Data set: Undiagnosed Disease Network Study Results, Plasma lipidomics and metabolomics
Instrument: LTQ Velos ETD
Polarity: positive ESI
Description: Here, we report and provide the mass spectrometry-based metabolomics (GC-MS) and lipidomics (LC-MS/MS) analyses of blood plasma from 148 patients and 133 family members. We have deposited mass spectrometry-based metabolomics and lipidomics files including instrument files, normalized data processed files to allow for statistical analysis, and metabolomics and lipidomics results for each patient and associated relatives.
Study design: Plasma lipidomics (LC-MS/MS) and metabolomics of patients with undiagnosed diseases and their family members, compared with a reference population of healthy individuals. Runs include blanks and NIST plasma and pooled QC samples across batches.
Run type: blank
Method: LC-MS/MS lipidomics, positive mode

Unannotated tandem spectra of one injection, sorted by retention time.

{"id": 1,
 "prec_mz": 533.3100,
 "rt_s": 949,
 "mz_array": [181.1752, 329.2205, 343.2863, 345.2096, 403.2827, 419.3154, 433.2802, 445.2147, 457.2741, 459.4691, 471.4739, 473.2804, 474.3038, 475.2929, 489.4656, 497.4282, 498.2749, 505.2869, 515.2833, 516.3542, 522.4618, 524.9763],
 "intensity_array": [6, 7, 9, 6, 14, 6, 6, 18, 8, 5, 7, 25, 7, 19, 10, 9, 13, 7, 100, 42, 6, 49]}

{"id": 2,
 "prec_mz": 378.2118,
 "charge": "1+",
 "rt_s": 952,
 "mz_array": [99.0294, 111.1517, 113.0594, 123.1482, 125.1391, 137.1631, 141.1203, 142.1779, 155.0974, 157.1446, 159.0544, 171.1969, 195.2062, 196.1751, 248.1936, 290.3135, 318.1567, 320.2403, 342.2842, 343.2780, 360.2350, 361.1922],
 "intensity_array": [50, 13, 31, 22, 8, 16, 14, 7, 8, 23, 8, 7, 8, 6, 28, 7, 22, 6, 13, 13, 100, 83]}

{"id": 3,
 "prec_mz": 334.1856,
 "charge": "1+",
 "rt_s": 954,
 "mz_array": [95.1173, 97.0896, 99.1249, 109.1016, 115.0917, 125.1290, 127.1411, 131.1271, 139.1742, 149.1760, 151.0659, 155.0349, 157.1980, 167.1639, 169.1615, 215.2316, 271.1409, 274.2146, 298.2280, 299.1624, 316.2321, 317.1532],
 "intensity_array": [7, 34, 17, 10, 24, 7, 6, 7, 6, 11, 7, 10, 17, 13, 27, 15, 7, 14, 7, 22, 76, 100]}

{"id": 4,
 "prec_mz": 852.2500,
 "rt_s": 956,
 "mz_array": [281.1873, 354.9511, 356.1066, 357.1456, 371.1382, 372.1772, 373.2115, 431.1494, 445.1798, 447.1151, 504.1873, 505.1498, 577.2665, 578.3478, 579.1397, 722.3982, 792.5134, 794.5743, 816.1083, 817.1837, 833.5195, 834.4724],
 "intensity_array": [4, 21, 6, 13, 7, 4, 4, 4, 8, 5, 3, 5, 5, 7, 8, 5, 4, 4, 17, 100, 3, 13]}

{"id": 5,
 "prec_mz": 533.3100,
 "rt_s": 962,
 "mz_array": [123.1355, 329.2650, 343.2520, 363.2897, 403.2684, 433.2836, 445.2885, 459.3526, 471.4523, 473.3104, 474.5574, 475.3888, 489.3536, 497.4652, 498.3906, 514.5312, 515.4861, 516.3830, 522.3064, 524.8575, 525.4951, 527.5891],
 "intensity_array": [7, 7, 11, 8, 25, 8, 17, 9, 7, 32, 7, 27, 11, 18, 13, 19, 100, 48, 9, 69, 9, 10]}

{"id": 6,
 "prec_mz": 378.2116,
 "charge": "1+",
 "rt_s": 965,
 "mz_array": [97.0900, 99.1268, 101.0017, 113.0748, 115.1218, 123.1652, 141.0895, 142.1333, 151.1147, 155.1012, 157.1499, 231.1418, 248.1754, 287.1321, 318.2884, 332.3281, 342.1942, 343.1843, 359.3299, 360.2656, 361.2061, 363.1509],
 "intensity_array": [42, 46, 23, 33, 36, 32, 30, 11, 10, 15, 44, 11, 37, 11, 23, 10, 12, 25, 14, 100, 95, 11]}

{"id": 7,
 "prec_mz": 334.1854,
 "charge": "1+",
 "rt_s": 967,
 "mz_array": [97.1266, 99.1055, 101.1340, 111.1132, 113.0328, 123.0975, 127.0937, 141.1542, 149.1642, 157.1230, 167.1257, 171.1968, 215.1398, 257.1831, 274.2168, 275.1348, 276.2167, 288.2989, 289.2610, 299.2064, 316.2711, 317.1933],
 "intensity_array": [33, 22, 27, 12, 24, 8, 6, 8, 17, 14, 15, 27, 17, 8, 20, 6, 7, 11, 7, 20, 70, 100]}

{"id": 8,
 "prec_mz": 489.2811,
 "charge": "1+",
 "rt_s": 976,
 "mz_array": [123.1186, 193.1344, 245.2112, 317.2006, 328.3252, 357.2671, 359.3307, 377.2286, 389.2813, 401.1812, 413.2520, 429.2900, 431.3212, 443.0973, 445.2663, 453.4431, 454.3320, 455.1325, 461.4019, 471.3036, 472.2705, 480.8040],
 "intensity_array": [5, 5, 4, 15, 11, 5, 8, 16, 5, 10, 5, 14, 15, 7, 6, 7, 7, 6, 5, 100, 55, 62]}

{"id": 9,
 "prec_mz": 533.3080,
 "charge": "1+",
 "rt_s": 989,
 "mz_array": [211.1537, 329.2902, 343.2666, 345.2661, 403.3341, 419.2794, 431.4486, 433.5208, 443.3647, 445.4480, 456.3528, 459.3593, 471.4368, 473.3945, 475.2679, 487.5025, 489.5287, 497.3842, 498.3583, 515.3450, 516.3593, 524.9481],
 "intensity_array": [6, 7, 7, 8, 15, 5, 6, 7, 5, 10, 9, 10, 7, 19, 17, 8, 9, 10, 10, 100, 28, 61]}

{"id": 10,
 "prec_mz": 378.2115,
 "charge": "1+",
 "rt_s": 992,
 "mz_array": [85.0593, 95.0518, 99.1279, 109.1212, 111.1278, 113.0902, 115.0580, 123.0951, 137.0925, 141.0893, 142.1734, 157.1324, 224.1799, 231.1367, 248.1859, 290.3370, 311.2708, 318.2953, 342.2248, 343.2221, 360.3547, 361.2232],
 "intensity_array": [11, 16, 72, 19, 19, 42, 52, 26, 17, 28, 11, 33, 14, 12, 35, 12, 11, 17, 17, 19, 100, 63]}

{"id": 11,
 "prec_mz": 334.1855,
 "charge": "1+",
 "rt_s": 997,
 "mz_array": [97.0147, 99.1046, 101.0900, 109.0931, 111.0824, 113.0804, 115.1353, 123.1419, 125.0927, 149.0423, 157.1161, 164.1444, 167.2142, 169.1376, 171.1541, 215.1486, 257.1911, 271.2097, 274.1982, 299.2667, 316.1407, 317.1361],
 "intensity_array": [30, 16, 28, 11, 10, 28, 31, 19, 10, 25, 30, 10, 11, 21, 28, 13, 10, 13, 15, 26, 94, 100]}

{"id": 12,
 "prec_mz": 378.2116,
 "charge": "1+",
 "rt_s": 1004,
 "mz_array": [95.1338, 97.0543, 99.0413, 101.1261, 111.1447, 113.1004, 115.1314, 141.1411, 142.0878, 157.0531, 171.1124, 191.1612, 195.1837, 196.2158, 248.1248, 303.1571, 318.2982, 320.3521, 327.1406, 343.3123, 360.2068, 361.2610],
 "intensity_array": [8, 41, 47, 27, 17, 27, 45, 30, 9, 39, 15, 10, 7, 7, 30, 10, 15, 13, 9, 16, 100, 67]}

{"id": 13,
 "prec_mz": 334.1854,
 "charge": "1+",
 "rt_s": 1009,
 "mz_array": [97.1151, 99.0983, 101.0633, 109.0745, 111.1362, 113.1384, 123.0836, 149.1443, 155.1999, 157.1624, 163.1326, 167.1248, 169.1357, 171.1804, 204.1494, 215.1393, 243.1792, 257.2050, 274.2659, 299.2413, 316.2190, 317.1895],
 "intensity_array": [28, 20, 26, 9, 9, 20, 13, 16, 7, 13, 6, 10, 14, 23, 7, 14, 9, 6, 9, 25, 79, 100]}

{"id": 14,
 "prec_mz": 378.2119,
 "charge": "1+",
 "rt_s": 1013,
 "mz_array": [99.0286, 101.0810, 109.1499, 111.1480, 113.0622, 123.0620, 131.0836, 137.1015, 141.0320, 142.1230, 155.1467, 157.1063, 159.0685, 195.1868, 231.1609, 248.1024, 287.1530, 290.2486, 318.2244, 343.1143, 360.2377, 361.2804],
 "intensity_array": [48, 19, 11, 29, 30, 28, 8, 9, 25, 14, 8, 33, 7, 7, 7, 27, 7, 10, 32, 16, 100, 58]}

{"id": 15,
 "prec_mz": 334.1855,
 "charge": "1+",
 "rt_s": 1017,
 "mz_array": [99.0970, 101.1104, 109.1300, 113.0864, 115.0956, 123.1485, 127.0922, 131.1460, 141.0420, 149.1393, 157.1896, 167.1249, 169.1001, 171.1806, 187.1809, 241.3062, 274.1806, 290.1230, 298.3056, 299.2740, 316.1624, 317.2362],
 "intensity_array": [13, 34, 16, 18, 20, 9, 8, 8, 15, 19, 17, 8, 18, 26, 8, 8, 8, 8, 18, 12, 60, 100]}

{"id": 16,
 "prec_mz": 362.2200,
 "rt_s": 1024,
 "mz_array": [97.0320, 99.1062, 109.1341, 111.0421, 113.0167, 115.0201, 123.0686, 141.1844, 151.1241, 157.0790, 181.1862, 215.0878, 232.0617, 287.1644, 299.1013, 301.2875, 302.1878, 304.3694, 311.1984, 326.9460, 344.2763, 345.1682],
 "intensity_array": [15, 20, 5, 9, 13, 8, 9, 5, 4, 11, 6, 8, 7, 3, 3, 4, 6, 5, 3, 16, 29, 100]}

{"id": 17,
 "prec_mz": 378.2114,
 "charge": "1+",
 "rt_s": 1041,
 "mz_array": [99.1251, 101.0089, 109.1050, 111.0852, 113.0734, 115.0254, 123.0465, 131.1480, 141.1176, 157.1164, 159.0356, 171.1024, 231.2408, 248.1414, 289.2851, 311.2707, 318.2462, 334.1949, 343.3021, 359.3767, 360.2766, 361.1768],
 "intensity_array": [60, 26, 10, 39, 37, 51, 39, 12, 32, 30, 10, 12, 16, 45, 12, 12, 35, 15, 16, 11, 100, 72]}

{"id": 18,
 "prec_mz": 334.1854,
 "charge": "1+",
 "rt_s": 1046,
 "mz_array": [97.1366, 99.0899, 101.0283, 109.1393, 111.1322, 113.1146, 115.0430, 149.1158, 151.0114, 157.1093, 167.1287, 169.1341, 171.1335, 205.1556, 215.1899, 257.1485, 274.2718, 288.2888, 292.3122, 298.9160, 316.2256, 317.2068],
 "intensity_array": [24, 18, 22, 9, 11, 24, 37, 20, 7, 20, 11, 21, 29, 8, 12, 9, 11, 7, 7, 28, 78, 100]}

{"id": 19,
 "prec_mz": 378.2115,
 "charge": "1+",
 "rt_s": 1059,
 "mz_array": [101.1398, 115.0779, 123.0960, 125.1489, 141.1319, 142.1391, 151.1955, 153.1887, 157.1104, 159.0502, 165.1560, 171.1440, 231.1414, 248.2490, 311.3884, 316.3353, 318.2367, 320.3423, 343.1635, 359.7278, 360.3641, 361.3269],
 "intensity_array": [28, 41, 22, 11, 24, 10, 9, 7, 26, 9, 6, 17, 9, 30, 7, 6, 20, 8, 21, 42, 100, 60]}

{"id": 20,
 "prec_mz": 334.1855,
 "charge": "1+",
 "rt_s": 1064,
 "mz_array": [97.0602, 101.0396, 109.0717, 113.1185, 115.1111, 123.1408, 129.0750, 131.0759, 141.0816, 149.0202, 157.0164, 167.1618, 169.0955, 171.1305, 215.1708, 267.1968, 274.3311, 292.2640, 298.2426, 299.2352, 316.2169, 317.2356],
 "intensity_array": [29, 20, 9, 27, 27, 10, 6, 9, 11, 13, 28, 11, 21, 19, 13, 6, 15, 6, 12, 21, 82, 100]}

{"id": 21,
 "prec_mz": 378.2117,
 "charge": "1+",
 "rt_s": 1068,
 "mz_array": [85.1021, 97.1091, 99.0578, 101.0825, 109.1214, 111.1061, 113.0923, 123.1148, 137.0602, 141.1588, 142.1880, 157.0971, 159.1873, 181.2264, 195.0891, 248.1519, 318.2039, 342.3972, 343.2590, 359.3587, 360.3187, 361.2662],
 "intensity_array": [11, 39, 45, 23, 15, 19, 33, 26, 13, 26, 12, 35, 10, 10, 10, 28, 28, 12, 19, 20, 100, 69]}

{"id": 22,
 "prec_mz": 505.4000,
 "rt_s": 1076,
 "mz_array": [287.1932, 329.1530, 333.3476, 347.3619, 375.2342, 403.3233, 405.3032, 417.3113, 428.3582, 429.1375, 431.3715, 441.8102, 443.2573, 445.3429, 447.2908, 461.1148, 469.5567, 470.3466, 486.7150, 487.4480, 488.3382, 496.7854],
 "intensity_array": [6, 7, 6, 5, 8, 6, 7, 13, 5, 5, 5, 5, 16, 33, 31, 7, 13, 6, 16, 100, 46, 19]}

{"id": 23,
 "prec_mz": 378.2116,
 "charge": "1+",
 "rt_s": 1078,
 "mz_array": [95.0194, 99.0736, 101.0087, 111.1184, 113.0861, 115.0751, 123.0394, 137.1438, 139.1119, 141.0375, 155.1310, 157.1216, 195.1256, 231.1680, 248.0635, 290.1912, 318.1100, 343.2653, 359.3362, 360.2784, 361.2598, 369.8538],
 "intensity_array": [11, 47, 24, 21, 31, 37, 17, 8, 11, 21, 14, 28, 10, 12, 33, 9, 23, 14, 22, 100, 61, 13]}

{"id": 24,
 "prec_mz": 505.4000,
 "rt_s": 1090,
 "mz_array": [300.3203, 347.4240, 375.3093, 377.3017, 391.2005, 403.2478, 405.2172, 416.7566, 417.4587, 429.5196, 431.2420, 443.2119, 445.2543, 447.3122, 459.4085, 461.2119, 469.5287, 470.4390, 487.3850, 488.2966, 496.2004, 497.1152],
 "intensity_array": [5, 4, 6, 4, 7, 4, 6, 5, 8, 5, 11, 7, 25, 22, 11, 5, 11, 8, 100, 34, 4, 15]}

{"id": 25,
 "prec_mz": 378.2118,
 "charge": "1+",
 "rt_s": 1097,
 "mz_array": [95.0638, 97.1282, 101.1338, 111.0685, 113.0474, 115.1475, 123.1020, 137.1712, 141.1048, 157.0242, 231.2018, 248.2603, 301.8605, 318.1967, 319.2868, 320.2323, 334.2776, 342.2965, 343.1319, 359.3103, 360.3573, 361.2009],
 "intensity_array": [11, 25, 16, 10, 36, 42, 23, 10, 18, 35, 9, 27, 12, 25, 10, 17, 8, 8, 18, 10, 100, 78]}

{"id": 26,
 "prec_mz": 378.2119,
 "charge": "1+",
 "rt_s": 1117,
 "mz_array": [85.0651, 95.0841, 97.0646, 99.0568, 101.1165, 111.1183, 113.1414, 115.0718, 123.1510, 125.1677, 137.0836, 139.0997, 141.0969, 155.0965, 157.1310, 171.2082, 248.2073, 318.2265, 320.2439, 343.3262, 360.3221, 361.2039],
 "intensity_array": [12, 14, 32, 64, 32, 19, 39, 42, 36, 9, 9, 11, 30, 15, 38, 10, 34, 37, 13, 25, 85, 100]}

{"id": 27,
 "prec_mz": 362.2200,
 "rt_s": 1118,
 "mz_array": [95.0702, 97.0564, 99.0259, 113.1147, 115.1170, 123.0698, 125.1604, 137.1201, 141.1355, 156.9574, 181.1837, 215.2155, 231.2460, 232.1519, 285.1760, 299.3065, 305.2500, 320.2164, 327.2360, 343.3114, 344.2888, 345.1508],
 "intensity_array": [6, 15, 24, 12, 9, 10, 5, 6, 5, 15, 4, 7, 6, 6, 4, 4, 4, 4, 13, 4, 38, 100]}

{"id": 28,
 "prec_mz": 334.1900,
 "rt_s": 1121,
 "mz_array": [98.9588, 109.0672, 111.0978, 113.1360, 115.1212, 123.0795, 137.0532, 141.1652, 149.1800, 155.1712, 157.1543, 167.1957, 169.1326, 204.2076, 274.2819, 276.1925, 292.2527, 298.1665, 299.1400, 306.1730, 316.2223, 317.2304],
 "intensity_array": [25, 17, 17, 17, 27, 8, 9, 14, 20, 11, 23, 11, 19, 10, 11, 8, 12, 14, 20, 10, 83, 100]}

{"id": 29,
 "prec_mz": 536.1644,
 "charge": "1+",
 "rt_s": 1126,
 "mz_array": [147.0657, 149.0449, 167.0553, 221.0844, 223.0636, 225.0427, 239.0947, 281.0509, 297.0826, 299.0616, 326.9657, 341.0179, 344.9763, 355.0697, 359.0284, 415.0365, 503.1078],
 "intensity_array": [13, 48, 6, 13, 12, 3, 4, 100, 2, 73, 12, 15, 17, 3, 11, 52, 3]}

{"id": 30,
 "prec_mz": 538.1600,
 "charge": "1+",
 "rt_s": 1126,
 "mz_array": [147.0654, 149.0447, 150.0434, 151.0414, 221.0844, 223.0649, 281.0508, 282.0511, 283.0478, 299.0612, 300.0617, 301.0584, 328.9620, 343.0151, 344.9754, 346.9732, 361.0260, 415.0359, 416.0363, 417.0344, 419.8515, 478.8652],
 "intensity_array": [24, 84, 8, 22, 16, 13, 88, 45, 100, 60, 30, 73, 17, 21, 11, 21, 14, 14, 18, 88, 18, 17]}

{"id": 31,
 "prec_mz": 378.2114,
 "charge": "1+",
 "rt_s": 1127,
 "mz_array": [85.0959, 95.1150, 96.9910, 99.0773, 101.1350, 111.0813, 113.0861, 115.0627, 123.0034, 139.1643, 141.1586, 155.2044, 156.9907, 248.0759, 318.3144, 320.0438, 342.2724, 343.2275, 350.1953, 359.2746, 360.3479, 361.1931],
 "intensity_array": [13, 9, 27, 47, 17, 17, 20, 27, 30, 11, 23, 11, 50, 39, 19, 13, 9, 24, 9, 14, 100, 70]}

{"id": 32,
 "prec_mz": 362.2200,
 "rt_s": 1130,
 "mz_array": [97.0234, 101.1353, 111.0465, 113.0299, 115.1462, 123.0710, 141.1765, 157.0943, 181.1215, 215.1521, 232.2251, 243.2587, 260.2586, 285.2031, 302.0597, 303.0870, 304.8535, 316.3807, 326.1068, 327.1982, 344.1325, 345.1769],
 "intensity_array": [16, 9, 9, 15, 8, 7, 5, 13, 5, 5, 8, 7, 4, 4, 11, 5, 4, 6, 4, 11, 33, 100]}

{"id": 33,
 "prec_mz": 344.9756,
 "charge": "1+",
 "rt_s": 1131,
 "mz_array": [151.1826, 161.0980, 175.1993, 183.1277, 195.1804, 197.2399, 201.1377, 203.1801, 213.2095, 227.1473, 257.1731, 263.1067, 271.1693, 285.2842, 287.1862, 299.2764, 301.2399, 303.2853, 309.3038, 317.2323, 327.2560, 328.1649],
 "intensity_array": [6, 6, 6, 7, 10, 8, 6, 8, 9, 5, 10, 9, 13, 18, 18, 21, 13, 14, 10, 6, 100, 36]}

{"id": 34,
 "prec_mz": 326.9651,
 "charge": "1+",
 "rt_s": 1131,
 "mz_array": [95.0849, 98.9838, 109.1007, 123.0415, 133.0859, 153.0709, 174.9917, 181.0838, 215.0698, 233.0362, 311.9398, 326.9651],
 "intensity_array": [1, 5, 1, 1, 1, 1, 1, 1, 1, 1, 1, 100]}

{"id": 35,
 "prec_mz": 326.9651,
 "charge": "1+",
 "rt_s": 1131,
 "mz_array": [123.0591, 127.0487, 133.0872, 137.0775, 175.0412, 177.1018, 197.2056, 221.1487, 225.2106, 227.1534, 239.1216, 250.9643, 253.2789, 267.1634, 268.1536, 269.1854, 281.2048, 283.2160, 285.2066, 291.1736, 308.2346, 309.2001],
 "intensity_array": [18, 9, 35, 12, 12, 23, 20, 8, 8, 8, 20, 95, 25, 52, 9, 11, 23, 14, 8, 16, 48, 100]}

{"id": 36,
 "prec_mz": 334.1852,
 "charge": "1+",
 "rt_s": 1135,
 "mz_array": [99.1105, 101.0261, 109.1398, 111.1024, 113.0270, 115.1195, 123.1286, 141.1322, 156.9440, 167.1327, 169.0537, 190.0787, 215.1251, 259.2425, 271.3222, 274.2314, 278.2799, 298.2914, 299.2719, 306.3607, 316.1941, 317.2192],
 "intensity_array": [18, 23, 13, 7, 16, 13, 8, 10, 15, 12, 22, 7, 15, 8, 6, 16, 7, 7, 16, 8, 70, 100]}

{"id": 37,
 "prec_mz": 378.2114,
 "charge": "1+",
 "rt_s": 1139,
 "mz_array": [95.1083, 97.0646, 99.0415, 101.0827, 109.0500, 111.1488, 113.1217, 115.0372, 123.1399, 141.0961, 155.1772, 157.1496, 158.9324, 195.2408, 231.1507, 248.1926, 311.2125, 318.0997, 334.1220, 343.2094, 360.0989, 361.1743],
 "intensity_array": [10, 26, 39, 12, 8, 19, 25, 28, 17, 18, 8, 26, 10, 8, 8, 18, 9, 14, 14, 18, 100, 73]}

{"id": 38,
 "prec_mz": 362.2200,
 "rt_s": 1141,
 "mz_array": [93.1017, 97.0937, 99.0996, 101.1060, 113.1297, 123.1589, 132.1419, 157.1545, 181.2046, 213.1981, 215.1484, 232.2111, 259.3204, 260.1845, 288.2040, 295.2255, 302.1991, 305.2397, 318.2849, 326.9058, 344.2111, 345.2703],
 "intensity_array": [3, 11, 15, 8, 12, 9, 7, 9, 6, 3, 3, 5, 4, 5, 3, 3, 7, 3, 4, 11, 37, 100]}

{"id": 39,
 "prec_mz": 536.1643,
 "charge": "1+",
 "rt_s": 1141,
 "mz_array": [147.0653, 149.0449, 167.0561, 221.0846, 223.0639, 281.0508, 299.0615, 302.9088, 304.9036, 320.9186, 322.9162, 326.9651, 341.0167, 344.9770, 358.8422, 359.0266, 374.8408, 392.8503, 415.0368, 417.8571, 434.8654, 476.8698],
 "intensity_array": [10, 46, 6, 13, 13, 100, 73, 10, 5, 7, 6, 9, 14, 15, 18, 8, 8, 6, 58, 45, 5, 43]}

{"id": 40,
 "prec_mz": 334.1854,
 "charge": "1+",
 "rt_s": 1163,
 "mz_array": [99.0815, 101.0869, 109.1388, 113.1290, 115.0519, 139.1378, 149.0764, 155.1694, 157.1214, 167.0269, 169.0484, 171.1454, 215.1972, 220.2446, 274.0761, 275.0235, 276.2801, 292.2748, 298.2722, 299.2263, 316.1895, 317.1748],
 "intensity_array": [16, 29, 10, 16, 19, 6, 9, 6, 20, 11, 22, 22, 16, 8, 10, 6, 9, 7, 8, 18, 78, 100]}

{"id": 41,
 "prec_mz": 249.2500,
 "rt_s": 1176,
 "mz_array": [118.1156, 132.1278, 147.1401, 161.1339, 175.1279, 185.1936, 187.1726, 189.1280, 191.1557, 193.1909, 203.1371, 205.1458, 207.1173, 213.2356, 221.2021, 231.1624, 232.2091],
 "intensity_array": [30, 100, 1, 2, 1, 1, 4, 4, 3, 1, 4, 2, 4, 2, 2, 23, 1]}

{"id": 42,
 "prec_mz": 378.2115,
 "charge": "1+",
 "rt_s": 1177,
 "mz_array": [94.9716, 99.0690, 101.0833, 111.1090, 113.1523, 115.0345, 141.0094, 142.1042, 155.1769, 157.1225, 159.0483, 171.1380, 231.1013, 248.2025, 290.1891, 315.2482, 318.1250, 333.2533, 343.2713, 359.2901, 360.2778, 361.1727],
 "intensity_array": [11, 38, 27, 27, 29, 36, 21, 14, 11, 20, 12, 10, 8, 33, 10, 8, 29, 7, 19, 13, 100, 70]}

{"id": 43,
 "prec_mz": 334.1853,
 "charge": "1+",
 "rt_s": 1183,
 "mz_array": [101.1396, 111.0792, 123.1597, 125.1270, 141.1399, 149.1139, 157.1802, 167.1866, 169.0537, 171.2014, 194.2097, 215.1711, 243.2155, 271.1409, 272.1928, 274.2090, 288.2098, 298.1864, 299.2663, 306.3676, 316.2548, 317.2396],
 "intensity_array": [28, 11, 10, 13, 13, 17, 14, 13, 10, 23, 7, 26, 8, 10, 10, 19, 15, 11, 22, 9, 99, 100]}

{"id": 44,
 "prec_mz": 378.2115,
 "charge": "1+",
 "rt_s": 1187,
 "mz_array": [97.0921, 99.0347, 101.1036, 113.0513, 115.0440, 123.1073, 137.1065, 155.1765, 157.1148, 191.2186, 195.1119, 248.2509, 317.3048, 318.2431, 320.3231, 332.3330, 342.1552, 343.2487, 349.8648, 359.3900, 360.3039, 361.2621],
 "intensity_array": [23, 45, 17, 26, 41, 22, 11, 8, 30, 9, 8, 27, 7, 18, 14, 8, 11, 24, 8, 13, 100, 98]}

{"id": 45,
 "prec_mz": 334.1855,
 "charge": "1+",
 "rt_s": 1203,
 "mz_array": [96.9971, 99.1104, 101.0196, 109.0783, 111.1191, 115.1247, 123.1546, 149.1564, 155.1437, 157.0985, 167.1218, 169.1723, 171.1947, 204.1558, 220.0153, 257.0843, 274.2750, 288.2702, 292.1151, 299.2021, 316.2729, 317.1615],
 "intensity_array": [39, 29, 26, 16, 17, 14, 17, 13, 8, 14, 12, 22, 23, 7, 8, 8, 26, 14, 7, 18, 91, 100]}

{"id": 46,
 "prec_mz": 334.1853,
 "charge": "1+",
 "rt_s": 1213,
 "mz_array": [97.0298, 101.0735, 109.1269, 113.0426, 115.1449, 123.1414, 139.1247, 141.1100, 149.1583, 157.1816, 167.1739, 169.1333, 171.1395, 187.1460, 204.1314, 215.1999, 274.1960, 276.1581, 299.1054, 306.2601, 316.2373, 317.1714],
 "intensity_array": [20, 17, 18, 19, 9, 10, 7, 8, 9, 22, 10, 15, 9, 11, 13, 19, 15, 8, 13, 9, 75, 100]}

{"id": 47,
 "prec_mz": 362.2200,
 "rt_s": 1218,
 "mz_array": [99.0459, 101.1239, 113.0900, 115.0845, 123.1468, 132.1624, 139.1792, 141.1398, 157.1412, 181.1963, 215.1485, 230.2934, 243.1525, 277.2089, 285.2606, 302.1696, 303.2950, 304.2812, 326.3597, 327.1580, 344.2113, 345.2240],
 "intensity_array": [20, 8, 11, 7, 6, 8, 4, 4, 10, 6, 4, 4, 6, 4, 3, 13, 5, 9, 4, 14, 40, 100]}

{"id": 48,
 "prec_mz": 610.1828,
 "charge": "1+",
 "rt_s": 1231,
 "mz_array": [147.0657, 149.0449, 167.0554, 221.0844, 225.0428, 239.0948, 266.9991, 281.0509, 285.0094, 299.0616, 326.9656, 339.0389, 341.0183, 344.9763, 355.0698, 373.0809, 400.9847, 415.0365, 418.9953, 489.0555],
 "intensity_array": [4, 14, 2, 30, 2, 9, 10, 20, 21, 14, 3, 1, 1, 4, 100, 1, 15, 11, 5, 2]}

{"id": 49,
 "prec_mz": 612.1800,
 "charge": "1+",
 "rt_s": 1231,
 "mz_array": [149.0447, 221.0843, 222.0847, 223.0807, 239.0948, 266.9989, 268.9960, 281.0507, 282.0515, 283.0480, 285.0092, 286.0094, 287.0064, 299.0613, 300.0622, 301.0585, 355.0696, 356.0703, 357.0674, 401.9846, 402.9823, 417.0343],
 "intensity_array": [24, 39, 11, 15, 12, 11, 7, 20, 11, 13, 22, 10, 15, 13, 8, 10, 74, 52, 100, 8, 20, 13]}

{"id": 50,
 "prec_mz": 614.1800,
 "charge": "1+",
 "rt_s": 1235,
 "mz_array": [221.0922, 222.0010, 223.0557, 269.0037, 281.0967, 282.0599, 283.1553, 284.1434, 285.1307, 355.0607, 356.0970, 357.0909, 358.0689, 359.0468, 372.2251, 373.1158, 374.0859, 375.1701, 579.8403, 581.1146, 596.4526, 597.3687],
 "intensity_array": [3, 2, 4, 2, 2, 2, 5, 2, 2, 19, 27, 100, 50, 63, 2, 6, 3, 4, 2, 11, 3, 10]}

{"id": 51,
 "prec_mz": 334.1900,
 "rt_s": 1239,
 "mz_array": [96.1300, 97.0647, 99.0438, 101.0596, 105.1436, 106.9161, 113.0592, 115.0751, 131.0705, 169.0866, 204.9506, 215.1278, 316.1890, 331.1634],
 "intensity_array": [18, 100, 100, 74, 22, 20, 66, 59, 29, 47, 20, 92, 44, 20]}

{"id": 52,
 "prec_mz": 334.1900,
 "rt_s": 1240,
 "mz_array": [97.1153, 99.1348, 101.1279, 109.1162, 111.1206, 113.1123, 115.0620, 139.1839, 141.1640, 149.1619, 157.1899, 167.1628, 169.0744, 171.1208, 204.1710, 215.2613, 274.2988, 276.2029, 298.6937, 306.2069, 316.2410, 317.2837],
 "intensity_array": [22, 12, 24, 11, 16, 12, 26, 9, 11, 10, 22, 11, 23, 16, 12, 27, 17, 11, 9, 8, 91, 100]}

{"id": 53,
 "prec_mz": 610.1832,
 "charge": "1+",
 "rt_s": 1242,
 "mz_array": [147.0657, 149.0449, 167.0552, 221.0845, 225.0430, 239.0948, 266.9991, 281.0510, 283.2628, 285.0095, 299.0616, 326.9658, 341.0173, 344.9766, 355.0699, 373.0795, 400.9846, 415.0366, 418.9953, 489.0560],
 "intensity_array": [4, 14, 2, 30, 2, 9, 9, 20, 1, 20, 13, 3, 1, 3, 100, 1, 14, 10, 5, 2]}

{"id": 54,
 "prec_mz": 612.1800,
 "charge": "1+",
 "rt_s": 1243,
 "mz_array": [149.0448, 221.0844, 222.0841, 223.0811, 239.0947, 255.2310, 266.9990, 268.9958, 281.0512, 282.0513, 283.0475, 283.2632, 285.0086, 286.0093, 287.0070, 299.0612, 301.0585, 355.0697, 356.0707, 357.0677, 402.9821, 417.0358],
 "intensity_array": [23, 38, 9, 18, 12, 7, 10, 7, 18, 7, 13, 9, 18, 10, 15, 11, 7, 65, 43, 100, 17, 12]}

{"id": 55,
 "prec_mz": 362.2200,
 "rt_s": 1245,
 "mz_array": [97.1340, 99.0468, 101.0803, 109.1158, 113.0670, 123.0283, 141.1822, 151.1629, 157.0934, 215.2324, 232.1485, 243.2141, 295.1709, 302.1976, 311.1984, 317.1555, 318.2750, 326.2938, 327.1332, 334.1711, 344.2813, 345.1991],
 "intensity_array": [9, 15, 15, 6, 12, 14, 8, 5, 11, 5, 5, 5, 5, 13, 4, 5, 5, 6, 9, 9, 60, 100]}

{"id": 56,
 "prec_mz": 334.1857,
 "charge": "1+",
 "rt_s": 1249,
 "mz_array": [99.1020, 101.1164, 109.1358, 111.0872, 113.0615, 115.1345, 123.0734, 141.0961, 149.1389, 157.0370, 167.1383, 169.2072, 170.9999, 215.1182, 256.3186, 259.2719, 271.1853, 274.3059, 276.2642, 299.2497, 316.2561, 317.2519],
 "intensity_array": [9, 21, 15, 7, 19, 21, 8, 7, 21, 13, 11, 10, 23, 28, 9, 7, 8, 17, 9, 14, 63, 100]}

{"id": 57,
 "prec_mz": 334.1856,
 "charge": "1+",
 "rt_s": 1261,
 "mz_array": [97.1141, 101.0158, 109.0392, 111.0839, 113.1033, 115.1532, 123.1572, 126.9465, 155.0675, 157.1768, 167.0690, 168.9564, 171.1274, 204.2396, 215.0672, 257.2050, 267.1016, 276.0916, 298.1562, 299.0854, 316.1161, 317.2127],
 "intensity_array": [29, 19, 15, 8, 24, 17, 15, 10, 8, 24, 11, 21, 31, 10, 15, 8, 8, 8, 8, 15, 53, 100]}

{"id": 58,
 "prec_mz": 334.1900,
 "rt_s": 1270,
 "mz_array": [97.0504, 97.0642, 99.0437, 100.9743, 101.0594, 109.0641, 113.0597, 115.0756, 123.0796, 131.0703, 157.0846, 169.0844, 172.0614, 192.9448, 215.1271, 228.1945, 228.7892, 282.6984, 292.9534, 312.3662, 316.1917, 316.2291],
 "intensity_array": [15, 65, 54, 19, 53, 29, 35, 35, 15, 40, 22, 22, 15, 13, 100, 15, 14, 19, 17, 14, 31, 20]}

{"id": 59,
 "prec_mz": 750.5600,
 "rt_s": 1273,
 "mz_array": [283.3231, 312.3616, 465.5409, 531.8354, 563.6187, 596.0101, 617.2245, 620.7352, 621.5228, 644.8672, 648.1946, 656.3956, 662.7377, 663.5545, 690.6034, 691.8383, 692.7218, 706.3680, 714.3916, 731.7791, 732.6588, 733.5881],
 "intensity_array": [20, 13, 10, 11, 14, 10, 10, 14, 13, 14, 13, 13, 12, 100, 33, 10, 10, 16, 24, 30, 72, 26]}

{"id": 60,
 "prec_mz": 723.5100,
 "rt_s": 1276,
 "mz_array": [309.2432, 405.3347, 419.2719, 435.3572, 451.2739, 465.4258, 479.3344, 495.3244, 535.4213, 565.5219, 593.4370, 607.5145, 635.5366, 649.4622, 663.4634, 664.5371, 665.4908, 687.4077, 704.8501, 705.6497, 706.6169, 714.7917],
 "intensity_array": [7, 7, 6, 6, 7, 7, 8, 6, 7, 6, 20, 6, 10, 8, 94, 100, 19, 7, 17, 69, 34, 8]}

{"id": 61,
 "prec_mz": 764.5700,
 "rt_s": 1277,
 "mz_array": [269.2833, 518.4167, 576.3799, 590.4748, 591.5326, 606.4177, 634.4203, 663.6083, 664.6256, 676.5554, 679.1786, 703.6123, 704.4942, 706.6122, 711.2591, 720.4110, 728.4037, 729.5008, 746.4707, 747.5427, 748.7344, 764.5616],
 "intensity_array": [3, 3, 4, 3, 2, 3, 7, 4, 3, 3, 2, 4, 9, 6, 2, 3, 3, 9, 29, 12, 4, 100]}

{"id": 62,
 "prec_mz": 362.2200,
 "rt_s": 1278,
 "mz_array": [95.1311, 97.0996, 99.0626, 101.0597, 111.0842, 113.1089, 123.0670, 151.1403, 157.0769, 181.1700, 243.2375, 260.3081, 271.2833, 277.2561, 302.2487, 303.1617, 319.0802, 326.2997, 327.2383, 343.1949, 344.3067, 345.2147],
 "intensity_array": [5, 16, 13, 7, 8, 12, 10, 4, 12, 4, 4, 5, 4, 4, 12, 4, 4, 6, 10, 7, 37, 100]}

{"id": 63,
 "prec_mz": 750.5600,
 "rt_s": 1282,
 "mz_array": [269.2096, 283.2482, 311.3011, 477.5517, 479.3516, 535.3289, 578.3271, 606.3625, 620.5167, 662.3350, 663.5742, 664.7112, 676.5120, 689.3096, 690.4235, 692.3992, 706.4203, 715.5944, 731.8403, 732.6440, 733.6559, 741.9080],
 "intensity_array": [12, 17, 14, 16, 12, 12, 12, 19, 22, 18, 49, 13, 14, 14, 52, 35, 13, 30, 30, 100, 37, 26]}
